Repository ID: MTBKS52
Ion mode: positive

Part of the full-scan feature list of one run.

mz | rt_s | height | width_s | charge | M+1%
688.674 | 986 | 2.3e1 | 10 | - | -
570.481 | 986 | 2.3e1 | 7 | - | -
788.620 | 986 | 2.2e1 | 4 | - | -
341.270 | 986 | 1.9e1 | 5 | - | -
521.498 | 986 | 1.6e1 | 9 | - | -
149.026 | 986 | 1.4e1 | 6 | - | -
493.463 | 986 | 1.2e1 | 8 | - | -
401.293 | 987 | 3.4e1 | 4 | - | -
595.611 | 987 | 2.7e1 | 6 | - | -
141.961 | 987 | 2.4e1 | 12 | - | -
136.028 | 987 | 2.2e1 | 11 | - | -
371.287 | 987 | 2.0e1 | 6 | - | -
527.531 | 987 | 1.6e1 | 3 | - | -
567.450 | 987 | 1.5e1 | 5 | - | -
562.543 | 987 | 4.0e1 | 8 | - | -
621.612 | 987 | 3.0e1 | 5 | - | -
534.507 | 987 | 2.8e1 | 6 | - | -
535.492 | 987 | 2.5e1 | 4 | - | -
496.497 | 987 | 2.4e1 | 5 | - | -
473.353 | 987 | 2.0e1 | 5 | - | -
704.723 | 987 | 1.8e1 | 6 | - | -
391.299 | 987 | 1.5e1 | 4 | - | -
243.893 | 987 | 1.4e1 | 9 | - | -
744.594 | 988 | 3.7e1 | 3 | 1 | 37
624.656 | 988 | 3.3e1 | 3 | - | -
524.523 | 988 | 3.1e1 | 3 | - | -
523.373 | 988 | 2.9e1 | 4 | - | -
355.292 | 988 | 2.0e1 | 6 | - | -
675.672 | 988 | 1.9e1 | 5 | - | -
932.643 | 988 | 1.2e1 | 5 | - | -
749.560 | 988 | 3.5e1 | 3 | - | -
143.963 | 988 | 2.8e1 | 10 | - | -
586.542 | 988 | 2.4e1 | 9 | - | -
937.591 | 988 | 2.4e1 | 4 | - | -
544.481 | 988 | 1.4e1 | 3 | - | -
105.957 | 988 | 1.3e1 | 9 | - | -
124.093 | 988 | 1.2e1 | 6 | - | -
954.620 | 988 | 1.2e1 | 3 | - | -
608.614 | 989 | 4.6e1 | 3 | 1 | 59
749.546 | 989 | 3.4e1 | 4 | - | -
559.493 | 989 | 2.7e1 | 8 | - | -
561.520 | 989 | 2.5e1 | 10 | - | -
692.704 | 989 | 2.1e1 | 4 | - | -
339.355 | 989 | 1.3e1 | 7 | - | -
538.537 | 989 | 4.2e1 | 9 | 1 | 53
549.520 | 989 | 2.9e1 | 3 | - | -
623.623 | 989 | 2.8e1 | 6 | - | -
397.334 | 989 | 1.9e1 | 7 | - | -
459.333 | 989 | 1.7e1 | 4 | - | -
712.695 | 989 | 1.2e1 | 4 | - | -
113.015 | 989 | 1.0e1 | 4 | - | -
705.529 | 990 | 4.0e1 | 7 | 1 | 43
616.591 | 990 | 3.3e1 | 6 | - | -
537.525 | 990 | 3.0e1 | 7 | - | -
694.709 | 990 | 2.1e1 | 4 | - | -
702.690 | 990 | 1.6e1 | 3 | - | -
496.505 | 990 | 1.6e1 | 5 | - | -
528.560 | 990 | 1.5e1 | 5 | - | -
604.589 | 990 | 5.1e1 | 7 | - | -
555.568 | 990 | 2.6e1 | 15 | - | -
102.089 | 990 | 1.9e1 | 6 | - | -
643.597 | 990 | 1.7e1 | 3 | - | -
675.659 | 990 | 1.6e1 | 5 | - | -
636.651 | 991 | 3.7e1 | 4 | - | -
647.621 | 991 | 3.6e1 | 9 | - | -
815.519 | 991 | 1.9e1 | 5 | - | -
608.620 | 991 | 4.8e1 | 6 | - | -
576.556 | 991 | 4.6e1 | 25 | - | -
602.574 | 991 | 3.7e1 | 4 | - | -
551.526 | 991 | 3.6e1 | 3 | - | -
593.587 | 991 | 3.5e1 | 14 | - | -
524.516 | 991 | 3.5e1 | 3 | - | -
597.621 | 991 | 2.6e1 | 6 | - | -
341.276 | 991 | 1.8e1 | 5 | - | -
606.597 | 992 | 5.1e1 | 9 | - | -
664.681 | 992 | 2.9e1 | 6 | - | -
510.502 | 992 | 2.6e1 | 5 | - | -
638.238 | 992 | 1.9e1 | 3 | - | -
470.477 | 992 | 1.4e1 | 4 | - | -
777.556 | 992 | 1.0e1 | 5 | - | -
582.599 | 992 | 4.9e1 | 3 | - | -
648.651 | 992 | 4.7e1 | 46 | - | -
660.654 | 992 | 4.0e1 | 6 | - | -
614.552 | 992 | 3.2e1 | 5 | - | -
103.959 | 992 | 3.0e1 | 19 | - | -
814.517 | 992 | 2.4e1 | 3 | - | -
692.690 | 992 | 2.3e1 | 3 | - | -
670.606 | 992 | 2.1e1 | 6 | - | -
570.597 | 992 | 1.7e1 | 11 | - | -
533.362 | 992 | 1.5e1 | 5 | - | -
452.401 | 992 | 1.0e1 | 6 | - | -
129.993 | 992 | 9.3e0 | 5 | - | -
620.610 | 993 | 4.8e1 | 9 | - | -
661.494 | 993 | 4.2e1 | 4 | - | -
445.328 | 993 | 3.3e1 | 11 | - | -
184.989 | 993 | 3.2e1 | 4 | - | -
676.682 | 993 | 3.0e1 | 5 | - | -
549.509 | 993 | 2.6e1 | 4 | - | -
663.463 | 993 | 1.9e1 | 5 | - | -
633.451 | 993 | 1.7e1 | 5 | - | -
508.487 | 993 | 1.5e1 | 4 | - | -
186.990 | 993 | 1.5e1 | 8 | - | -
624.212 | 993 | 5.0e1 | 3 | - | -
596.619 | 993 | 4.3e1 | 15 | - | -
338.352 | 993 | 4.3e1 | 3 | - | -
588.551 | 993 | 3.9e1 | 22 | - | -
617.465 | 993 | 3.8e1 | 5 | - | -
672.649 | 993 | 3.1e1 | 5 | - | -
613.188 | 993 | 2.2e1 | 7 | - | -
618.460 | 993 | 1.7e1 | 4 | - | -
646.433 | 993 | 1.1e1 | 6 | - | -
674.671 | 994 | 2.8e1 | 7 | - | -
583.424 | 994 | 2.7e1 | 4 | - | -
605.596 | 994 | 2.7e1 | 5 | - | -
690.683 | 994 | 2.2e1 | 5 | - | -
624.647 | 994 | 4.2e1 | 7 | - | -
182.197 | 994 | 4.1e1 | 3 | - | -
595.594 | 994 | 3.1e1 | 5 | - | -
603.576 | 994 | 2.5e1 | 5 | - | -
563.539 | 994 | 2.5e1 | 4 | - | -
619.470 | 994 | 2.0e1 | 4 | - | -
705.548 | 994 | 2.0e1 | 3 | - | -
570.479 | 994 | 1.9e1 | 3 | - | -
562.537 | 995 | 4.0e1 | 12 | - | -
612.527 | 995 | 3.2e1 | 4 | - | -
579.575 | 995 | 3.0e1 | 15 | - | -
650.673 | 995 | 3.0e1 | 5 | - | -
102.131 | 995 | 2.6e1 | 10 | - | -
520.485 | 995 | 2.6e1 | 4 | - | -
551.527 | 995 | 2.6e1 | 4 | - | -
141.002 | 995 | 1.7e1 | 4 | - | -
622.634 | 995 | 4.8e1 | 7 | 1 | 62
650.655 | 995 | 4.3e1 | 9 | - | -
538.534 | 995 | 3.8e1 | 7 | - | -
568.480 | 995 | 3.0e1 | 2 | - | -
526.426 | 995 | 1.3e1 | 6 | - | -
105.958 | 995 | 1.0e1 | 4 | - | -
552.547 | 996 | 5.0e1 | 6 | - | -
574.539 | 996 | 2.9e1 | 6 | - | -
567.572 | 996 | 2.5e1 | 5 | - | -
429.333 | 996 | 2.3e1 | 7 | - | -
399.314 | 996 | 2.3e1 | 6 | - | -
631.599 | 996 | 2.1e1 | 8 | - | -
653.687 | 996 | 1.2e1 | 7 | - | -
685.431 | 996 | 1.2e1 | 3 | - | -
402.306 | 996 | 1.1e1 | 6 | - | -
632.611 | 996 | 3.9e1 | 5 | - | -
621.625 | 996 | 2.4e1 | 4 | - | -
654.616 | 996 | 2.4e1 | 4 | - | -
498.503 | 996 | 2.2e1 | 4 | - | -
514.538 | 996 | 1.2e1 | 4 | - | -
592.589 | 997 | 5.2e1 | 8 | - | -
550.544 | 997 | 4.8e1 | 7 | - | -
624.217 | 997 | 4.1e1 | 3 | - | -
607.610 | 997 | 3.0e1 | 6 | - | -
537.514 | 997 | 2.4e1 | 7 | - | -
637.652 | 997 | 2.4e1 | 8 | - | -
145.964 | 997 | 1.6e1 | 4 | - | -
706.746 | 997 | 1.2e1 | 4 | - | -
485.392 | 998 | 4.7e1 | 5 | - | -
540.560 | 998 | 2.6e1 | 6 | - | -
508.483 | 998 | 2.3e1 | 5 | - | -
520.493 | 998 | 2.1e1 | 2 | - | -
571.489 | 998 | 1.7e1 | 4 | - | -
480.449 | 998 | 1.6e1 | 9 | - | -
129.992 | 998 | 1.6e1 | 17 | - | -
497.497 | 998 | 1.3e1 | 3 | - | -
937.579 | 998 | 1.2e1 | 4 | - | -
406.332 | 998 | 4.4e1 | 9 | - | -
610.636 | 998 | 2.8e1 | 4 | - | -
678.680 | 998 | 2.7e1 | 5 | - | -
569.598 | 998 | 2.2e1 | 8 | - | -
556.596 | 998 | 2.0e1 | 5 | - | -
575.546 | 998 | 2.0e1 | 5 | - | -
615.556 | 998 | 1.5e1 | 4 | - | -
558.513 | 998 | 1.4e1 | 4 | - | -
604.584 | 999 | 4.7e1 | 7 | - | -
567.577 | 999 | 3.4e1 | 5 | - | -
638.652 | 999 | 3.0e1 | 7 | - | -
630.608 | 999 | 2.5e1 | 6 | - | -
112.092 | 999 | 2.1e1 | 17 | - | -
525.526 | 999 | 2.0e1 | 4 | - | -
454.406 | 999 | 1.4e1 | 5 | - | -
563.531 | 999 | 3.0e1 | 5 | - | -
565.554 | 999 | 3.0e1 | 4 | - | -
595.604 | 999 | 2.7e1 | 7 | - | -
639.668 | 999 | 1.4e1 | 3 | - | -
167.037 | 1000 | 4.9e1 | 6 | - | -
676.673 | 1000 | 3.0e1 | 7 | - | -
526.534 | 1000 | 2.8e1 | 10 | - | -
619.603 | 1000 | 2.1e1 | 5 | - | -
589.554 | 1000 | 2.0e1 | 6 | - | -
533.468 | 1000 | 1.6e1 | 7 | - | -
436.351 | 1000 | 4.9e1 | 4 | - | -
634.626 | 1000 | 4.1e1 | 5 | - | -
357.274 | 1000 | 3.8e1 | 6 | - | -
574.530 | 1000 | 2.9e1 | 4 | - | -
445.322 | 1000 | 2.7e1 | 8 | - | -
553.556 | 1000 | 2.5e1 | 3 | - | -
531.408 | 1000 | 2.4e1 | 5 | - | -
664.484 | 1000 | 1.2e1 | 4 | - | -
566.564 | 1001 | 4.9e1 | 5 | - | -
604.596 | 1001 | 4.2e1 | 6 | - | -
605.585 | 1001 | 3.2e1 | 7 | - | -
635.639 | 1001 | 2.3e1 | 11 | - | -
533.368 | 1001 | 1.8e1 | 7 | - | -
661.640 | 1001 | 1.6e1 | 4 | - | -
397.329 | 1001 | 1.5e1 | 4 | - | -
625.663 | 1001 | 1.5e1 | 6 | - | -
671.653 | 1001 | 1.0e1 | 7 | - | -
568.582 | 1001 | 4.4e1 | 10 | - | -
945.568 | 1001 | 3.9e1 | 5 | - | -
662.648 | 1001 | 3.4e1 | 3 | - | -
102.129 | 1001 | 2.6e1 | 13 | - | -
651.661 | 1001 | 2.2e1 | 8 | - | -
556.583 | 1001 | 1.9e1 | 5 | - | -
751.522 | 1001 | 1.5e1 | 8 | - | -
527.542 | 1001 | 1.1e1 | 6 | - | -
630.598 | 1002 | 3.0e1 | 5 | - | -
678.706 | 1002 | 2.1e1 | 7 | - | -
656.610 | 1002 | 2.0e1 | 5 | - | -
628.591 | 1002 | 2.0e1 | 5 | - | -
628.567 | 1002 | 2.5e1 | 4 | - | -
586.532 | 1002 | 2.0e1 | 7 | - | -
511.502 | 1002 | 1.2e1 | 3 | - | -
552.559 | 1003 | 4.9e1 | 7 | - | -
182.194 | 1003 | 3.8e1 | 7 | - | -
611.642 | 1003 | 1.8e1 | 5 | - | -
708.507 | 1003 | 1.6e1 | 4 | - | -
577.561 | 1003 | 2.7e1 | 7 | - | -
603.575 | 1003 | 2.5e1 | 4 | - | -
585.478 | 1003 | 2.4e1 | 7 | - | -
570.604 | 1003 | 2.2e1 | 5 | - | -
640.595 | 1003 | 2.0e1 | 5 | - | -
542.575 | 1003 | 1.4e1 | 5 | - | -
704.559 | 1003 | 1.3e1 | 5 | - | -
619.448 | 1003 | 1.1e1 | 5 | - | -
620.612 | 1004 | 5.1e1 | 4 | - | -
622.631 | 1004 | 3.7e1 | 4 | - | -
554.571 | 1004 | 3.6e1 | 21 | - | -
616.589 | 1004 | 3.5e1 | 12 | - | -
401.296 | 1004 | 3.4e1 | 7 | - | -
551.533 | 1004 | 2.9e1 | 11 | - | -
600.562 | 1004 | 2.4e1 | 4 | - | -
510.500 | 1004 | 2.3e1 | 5 | - | -
250.182 | 1004 | 2.0e1 | 14 | - | -
589.543 | 1004 | 1.9e1 | 4 | - | -
716.695 | 1004 | 1.5e1 | 5 | - | -
480.450 | 1004 | 1.4e1 | 4 | - | -
710.633 | 1004 | 1.2e1 | 4 | - | -
564.550 | 1004 | 4.5e1 | 11 | - | -
577.552 | 1004 | 2.8e1 | 7 | - | -
544.487 | 1004 | 1.8e1 | 7 | - | -
341.271 | 1004 | 1.3e1 | 2 | - | -
565.559 | 1005 | 3.1e1 | 16 | - | -
642.615 | 1005 | 2.2e1 | 5 | - | -
690.705 | 1005 | 2.2e1 | 3 | - | -
533.495 | 1005 | 1.8e1 | 4 | - | -
763.528 | 1005 | 1.5e1 | 5 | - | -
679.462 | 1005 | 1.5e1 | 4 | - | -
424.363 | 1005 | 1.2e1 | 3 | - | -
143.966 | 1005 | 9.7e0 | 5 | - | -
536.516 | 1005 | 3.8e1 | 5 | - | -
560.524 | 1005 | 3.0e1 | 7 | - | -
678.692 | 1005 | 2.7e1 | 6 | - | -
508.486 | 1005 | 2.1e1 | 6 | - | -
610.184 | 1005 | 1.8e1 | 3 | - | -
493.455 | 1005 | 1.2e1 | 7 | - | -
689.692 | 1005 | 1.2e1 | 6 | - | -
548.520 | 1006 | 3.4e1 | 10 | - | -
609.610 | 1006 | 2.8e1 | 5 | - | -
638.667 | 1006 | 2.5e1 | 6 | - | -
542.571 | 1006 | 2.3e1 | 7 | - | -
575.535 | 1006 | 2.0e1 | 6 | - | -
630.607 | 1006 | 2.7e1 | 5 | - | -
273.165 | 1006 | 2.1e1 | 5 | - | -
473.351 | 1006 | 1.7e1 | 6 | - | -
623.532 | 1006 | 1.5e1 | 7 | - | -
501.388 | 1006 | 1.3e1 | 4 | - | -
555.455 | 1006 | 1.2e1 | 5 | - | -
715.211 | 1006 | 1.0e1 | 6 | - | -
445.315 | 1007 | 2.5e1 | 6 | - | -
635.629 | 1007 | 2.1e1 | 4 | - | -
580.583 | 1007 | 5.2e1 | 7 | - | -
563.531 | 1007 | 2.7e1 | 4 | - | -
591.578 | 1007 | 2.6e1 | 5 | - | -
633.627 | 1007 | 2.1e1 | 5 | - | -
626.580 | 1007 | 2.0e1 | 4 | - | -
410.353 | 1007 | 1.2e1 | 4 | - | -
552.551 | 1008 | 4.1e1 | 6 | - | -
574.524 | 1008 | 2.8e1 | 7 | - | -
217.112 | 1008 | 2.7e1 | 17 | - | -
510.507 | 1008 | 2.7e1 | 4 | - | -
679.706 | 1008 | 1.7e1 | 5 | - | -
528.549 | 1008 | 1.7e1 | 7 | - | -
492.455 | 1008 | 1.7e1 | 5 | - | -
677.695 | 1008 | 1.5e1 | 5 | - | -
677.486 | 1008 | 1.3e1 | 4 | - | -
813.534 | 1008 | 1.0e1 | 3 | - | -
650.654 | 1008 | 4.3e1 | 3 | - | -
357.266 | 1008 | 3.7e1 | 5 | - | -
702.687 | 1008 | 2.3e1 | 4 | - | -
520.493 | 1008 | 2.0e1 | 7 | - | -
547.505 | 1008 | 2.0e1 | 5 | - | -
112.089 | 1008 | 1.9e1 | 11 | - | -
555.577 | 1008 | 1.6e1 | 7 | - | -
611.649 | 1008 | 1.2e1 | 5 | - | -
524.510 | 1009 | 3.7e1 | 5 | - | -
581.586 | 1009 | 3.3e1 | 9 | - | -
621.625 | 1009 | 3.0e1 | 4 | - | -
526.541 | 1009 | 2.9e1 | 8 | - | -
523.498 | 1009 | 2.0e1 | 5 | - | -
598.529 | 1009 | 1.9e1 | 5 | - | -
605.592 | 1009 | 3.4e1 | 9 | - | -
623.640 | 1009 | 2.7e1 | 3 | - | -
537.512 | 1009 | 2.7e1 | 4 | - | -
715.601 | 1009 | 1.4e1 | 3 | - | -
265.973 | 1009 | 1.2e1 | 3 | - | -
634.636 | 1010 | 5.1e1 | 13 | - | -
607.600 | 1010 | 3.5e1 | 15 | - | -
577.562 | 1010 | 2.7e1 | 4 | - | -
546.506 | 1010 | 2.5e1 | 14 | - | -
559.500 | 1010 | 2.3e1 | 6 | - | -
558.497 | 1010 | 2.2e1 | 6 | - | -
569.597 | 1010 | 2.1e1 | 11 | - | -
538.537 | 1010 | 4.4e1 | 5 | - | -
519.147 | 1010 | 4.1e1 | 5 | - | -
610.628 | 1010 | 3.9e1 | 17 | - | -
660.652 | 1010 | 3.5e1 | 4 | - | -
619.611 | 1010 | 2.3e1 | 3 | - | -
339.352 | 1010 | 1.3e1 | 7 | - | -
182.195 | 1011 | 4.3e1 | 7 | - | -
520.146 | 1011 | 2.4e1 | 3 | - | -
327.245 | 1011 | 1.8e1 | 4 | - | -
655.599 | 1011 | 1.7e1 | 3 | - | -
494.467 | 1011 | 1.5e1 | 4 | - | -
407.340 | 1011 | 1.4e1 | 3 | - | -
564.558 | 1011 | 4.8e1 | 19 | - | -
576.554 | 1011 | 4.1e1 | 11 | - | -
558.103 | 1011 | 3.9e1 | 3 | - | -
674.654 | 1011 | 3.8e1 | 6 | - | -
564.210 | 1011 | 2.5e1 | 5 | - | -
429.328 | 1011 | 2.5e1 | 8 | - | -
643.584 | 1011 | 2.1e1 | 3 | - | -
716.715 | 1011 | 1.4e1 | 5 | - | -
552.547 | 1012 | 5.1e1 | 6 | - | -
636.647 | 1012 | 5.1e1 | 14 | - | -
632.618 | 1012 | 4.9e1 | 42 | - | -
604.581 | 1012 | 4.7e1 | 12 | - | -
401.297 | 1012 | 4.0e1 | 4 | - | -
406.343 | 1012 | 3.5e1 | 5 | - | -
537.519 | 1012 | 3.1e1 | 7 | - | -
540.562 | 1012 | 2.9e1 | 12 | - | -
273.171 | 1012 | 2.2e1 | 3 | - | -
512.526 | 1012 | 2.2e1 | 10 | - | -
617.573 | 1012 | 2.2e1 | 4 | - | -
649.639 | 1012 | 2.1e1 | 6 | - | -
647.635 | 1012 | 2.1e1 | 11 | - | -
573.516 | 1012 | 2.0e1 | 6 | - | -
684.653 | 1012 | 1.4e1 | 3 | - | -
513.404 | 1012 | 1.0e1 | 4 | - | -
586.540 | 1012 | 2.2e1 | 4 | - | -
703.573 | 1012 | 1.8e1 | 3 | - | -
555.564 | 1012 | 1.6e1 | 5 | - | -
170.103 | 1012 | 1.5e1 | 15 | - | -
102.091 | 1012 | 1.5e1 | 8 | - | -
385.299 | 1013 | 3.4e1 | 3 | - | -
558.097 | 1013 | 2.2e1 | 3 | - | -
509.499 | 1013 | 1.9e1 | 7 | - | -
560.510 | 1013 | 2.6e1 | 5 | - | -
649.656 | 1013 | 2.0e1 | 4 | - | -
580.588 | 1014 | 5.1e1 | 3 | - | -
568.581 | 1014 | 4.7e1 | 8 | - | -
602.570 | 1014 | 3.3e1 | 9 | - | -
609.620 | 1014 | 3.1e1 | 6 | - | -
102.133 | 1014 | 2.9e1 | 11 | - | -
561.507 | 1014 | 2.5e1 | 5 | - | -
682.642 | 1014 | 1.3e1 | 4 | - | -
523.509 | 1014 | 2.3e1 | 4 | - | -
618.597 | 1015 | 4.9e1 | 4 | - | -
610.631 | 1015 | 4.5e1 | 5 | - | -
562.533 | 1015 | 3.5e1 | 12 | - | -
579.574 | 1015 | 2.8e1 | 5 | - | -
680.712 | 1015 | 2.2e1 | 6 | - | -
550.541 | 1015 | 4.6e1 | 18 | - | -
536.523 | 1015 | 3.9e1 | 23 | - | -
650.667 | 1015 | 3.7e1 | 5 | - | -
624.651 | 1015 | 3.4e1 | 10 | - | -
443.336 | 1015 | 3.1e1 | 6 | - | -
664.685 | 1015 | 3.0e1 | 8 | - | -
473.349 | 1015 | 1.9e1 | 9 | - | -
670.633 | 1015 | 1.7e1 | 4 | - | -
492.452 | 1015 | 1.7e1 | 3 | - | -
556.589 | 1015 | 1.5e1 | 5 | - | -
414.282 | 1016 | 3.5e1 | 4 | - | -
686.664 | 1016 | 3.1e1 | 7 | - | -
658.628 | 1016 | 2.9e1 | 12 | - | -
534.503 | 1016 | 2.9e1 | 13 | - | -
702.676 | 1016 | 2.5e1 | 4 | - | -
543.463 | 1016 | 1.4e1 | 4 | - | -
